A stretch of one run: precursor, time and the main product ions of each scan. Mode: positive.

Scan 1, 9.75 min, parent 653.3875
653.3873 = 1.00, 337.1014 = 0.20, 338.1168 = 0.06, 81.0679 = 0.05, 90.0534 = 0.04, 185.0130 = 0.04, 199.0243 = 0.04, 273.1899 = 0.04, 339.1779 = 0.04, 285.1462 = 0.04, 359.1686 = 0.04, 321.2032 = 0.04, 86.0946 = 0.04, 227.1328 = 0.04, 267.2641 = 0.04, 80.0223 = 0.03, 123.0814 = 0.03, 172.9829 = 0.03

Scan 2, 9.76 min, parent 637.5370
637.5372 = 1.00, 309.2744 = 0.08, 117.0920 = 0.08, 186.1238 = 0.08, 99.0816 = 0.07, 157.1239 = 0.07, 458.3116 = 0.07, 339.1881 = 0.06, 108.0878 = 0.06, 505.3398 = 0.06, 341.1744 = 0.05, 357.1899 = 0.05, 493.2652 = 0.05, 447.2946 = 0.04, 97.0637 = 0.04, 331.2021 = 0.04, 237.1081 = 0.04, 322.7118 = 0.04

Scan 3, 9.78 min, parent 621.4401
339.1852 = 1.00, 357.1906 = 0.50, 189.0052 = 0.36, 212.9138 = 0.31, 185.0113 = 0.25, 227.9251 = 0.23, 619.4413 = 0.22, 331.9530 = 0.21, 341.1792 = 0.21, 290.9282 = 0.18, 174.9908 = 0.15, 285.9491 = 0.15, 477.9981 = 0.14, 172.9881 = 0.14, 210.9237 = 0.14, 265.2503 = 0.14, 269.9365 = 0.14, 152.9979 = 0.14

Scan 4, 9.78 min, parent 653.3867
653.3918 = 1.00, 337.1066 = 0.23, 339.1873 = 0.18, 140.9817 = 0.06, 123.0438 = 0.04, 389.1706 = 0.04, 199.0324 = 0.04, 153.1332 = 0.04, 90.0494 = 0.04, 225.1069 = 0.04, 98.9726 = 0.04, 123.1143 = 0.04, 207.0903 = 0.04, 251.0947 = 0.04, 278.2861 = 0.04, 105.0670 = 0.04, 143.0003 = 0.04, 133.0723 = 0.04

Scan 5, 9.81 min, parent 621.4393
339.1816 = 1.00, 357.1942 = 0.96, 189.0059 = 0.53, 185.0120 = 0.49, 619.4302 = 0.48, 341.1786 = 0.41, 358.1888 = 0.34, 265.2528 = 0.33, 174.9918 = 0.31, 170.9979 = 0.29, 340.1923 = 0.26, 117.0927 = 0.25, 140.9864 = 0.24, 199.0299 = 0.24, 246.9196 = 0.24, 121.1032 = 0.23, 191.0061 = 0.23, 227.9299 = 0.23

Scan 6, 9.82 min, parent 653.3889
653.3921 = 1.00, 337.1066 = 0.19, 339.1844 = 0.12, 117.0916 = 0.05, 266.2608 = 0.05, 118.0855 = 0.05, 115.0754 = 0.04, 90.0533 = 0.03, 264.2750 = 0.03, 407.3062 = 0.03, 386.2429 = 0.03, 138.0076 = 0.03, 338.1112 = 0.03, 87.0457 = 0.03, 607.3893 = 0.03, 311.3070 = 0.02, 284.2613 = 0.02, 649.5203 = 0.02

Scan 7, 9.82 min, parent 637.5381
637.5412 = 1.00, 117.0919 = 0.21, 108.0841 = 0.16, 81.0301 = 0.13, 87.0424 = 0.10, 215.1458 = 0.10, 233.1730 = 0.10, 621.4133 = 0.09, 438.2853 = 0.09, 273.1848 = 0.08, 506.3480 = 0.08, 390.2460 = 0.08, 177.1215 = 0.07, 331.2054 = 0.07, 563.3916 = 0.07, 409.2640 = 0.07, 89.0595 = 0.07, 186.1253 = 0.07

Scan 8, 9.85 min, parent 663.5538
663.5551 = 1.00, 283.2735 = 0.04, 661.5300 = 0.03, 339.1767 = 0.03, 357.1986 = 0.03, 607.3962 = 0.03, 206.1326 = 0.03, 608.3977 = 0.03, 215.1460 = 0.03, 284.2633 = 0.03, 152.9948 = 0.03, 199.0280 = 0.02, 183.1089 = 0.02, 207.0363 = 0.02, 153.0615 = 0.02, 137.0068 = 0.02, 646.6583 = 0.02, 123.0475 = 0.02

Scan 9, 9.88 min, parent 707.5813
707.5812 = 1.00, 365.1338 = 0.12, 115.0785 = 0.11, 233.1805 = 0.09, 505.3321 = 0.09, 175.1322 = 0.09, 117.0891 = 0.08, 101.0955 = 0.07, 99.0798 = 0.07, 108.0814 = 0.06, 91.0553 = 0.05, 99.0439 = 0.05, 87.0427 = 0.05, 495.2676 = 0.05, 137.0593 = 0.04, 563.3792 = 0.04, 415.8091 = 0.04, 648.7564 = 0.04

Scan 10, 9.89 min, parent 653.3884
653.3892 = 1.00, 337.1048 = 0.45, 338.1086 = 0.13, 264.2682 = 0.06, 339.1829 = 0.06, 125.1335 = 0.04, 265.2578 = 0.04, 227.0892 = 0.04, 209.0756 = 0.04, 99.0813 = 0.03, 649.7734 = 0.03, 371.1631 = 0.03, 309.1721 = 0.03, 81.0311 = 0.03, 634.6457 = 0.03, 196.1524 = 0.03, 338.0754 = 0.03, 137.0552 = 0.02

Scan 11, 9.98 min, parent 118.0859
118.0867 = 1.00, 97.0113 = 0.07, 114.9581 = 0.05, 76.9338 = 0.05

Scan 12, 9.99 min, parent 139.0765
139.0760 = 1.00, 80.9455 = 0.26, 121.0915 = 0.09, 79.0213 = 0.09, 97.0617 = 0.08, 81.0874 = 0.08, 96.8946 = 0.05, 116.9713 = 0.05

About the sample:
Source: Homo sapiens
Mass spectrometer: maXis
Preparation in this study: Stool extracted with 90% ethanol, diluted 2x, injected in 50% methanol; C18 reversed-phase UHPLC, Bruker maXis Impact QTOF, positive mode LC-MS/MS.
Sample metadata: clinical group: rotavirus vaccine responder; extract: 90% ethanol; cesarean delivery: No; material: stool; treatment: antibiotic use: <6 months
Project: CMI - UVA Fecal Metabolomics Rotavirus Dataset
